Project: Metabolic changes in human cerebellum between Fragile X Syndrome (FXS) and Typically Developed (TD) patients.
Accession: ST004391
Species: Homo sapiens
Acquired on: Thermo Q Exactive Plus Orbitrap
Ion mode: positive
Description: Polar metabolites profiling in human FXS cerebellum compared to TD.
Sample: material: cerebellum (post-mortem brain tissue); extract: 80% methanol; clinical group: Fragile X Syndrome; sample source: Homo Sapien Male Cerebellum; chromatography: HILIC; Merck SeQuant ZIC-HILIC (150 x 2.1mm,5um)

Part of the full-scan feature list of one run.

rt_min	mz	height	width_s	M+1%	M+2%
4.30	171.157	2.8e4	16	-	-
4.30	256.263	2.5e4	64	-	-
4.30	180.159	2.4e4	9	-	-
4.30	140.082	2.0e4	28	-	-
4.30	199.170	1.9e4	22	-	-
4.32	143.154	2.2e5	47	14	-
4.32	260.160	9.5e4	21	-	-
4.32	212.086	7.4e4	12	-	-
4.32	113.104	2.6e4	10	-	-
4.32	307.997	2.3e4	37	-	-
4.32	182.190	1.9e4	9	-	-
4.32	308.279	1.9e4	9	-	-
4.35	134.027	2.2e5	12	-	-
4.35	124.087	4.9e4	15	-	-
4.35	112.051	3.4e4	23	-	-
4.35	242.222	3.0e4	19	-	-
4.35	292.103	2.8e4	32	-	-
4.35	297.242	2.5e4	29	-	-
4.35	108.081	2.2e4	9	-	-
4.35	165.102	2.1e4	10	-	-
4.35	401.247	2.1e4	13	-	-
4.35	120.066	2.1e4	34	-	-
4.35	758.221	2.0e4	13	-	-
4.35	307.948	2.0e4	13	-	-
4.37	229.064	1.0e5	16	-	-
4.37	657.234	6.0e4	28	37	-
4.37	247.111	3.6e4	28	-	-
4.37	160.116	2.6e4	34	-	-
4.37	122.077	2.3e4	29	-	-
4.37	124.076	2.1e4	51	-	-
4.37	99.100	1.6e4	15	-	-
4.40	112.018	3.8e4	13	-	-
4.40	156.102	2.3e4	7	-	-
4.40	532.410	1.9e4	16	-	-
4.40	155.107	1.8e4	10	-	-
4.42	347.149	5.4e4	12	-	-
4.45	202.107	1.2e5	19	-	-
4.45	242.100	1.1e5	18	-	-
4.45	271.092	1.0e5	12	-	-
4.45	174.112	3.0e4	19	-	-
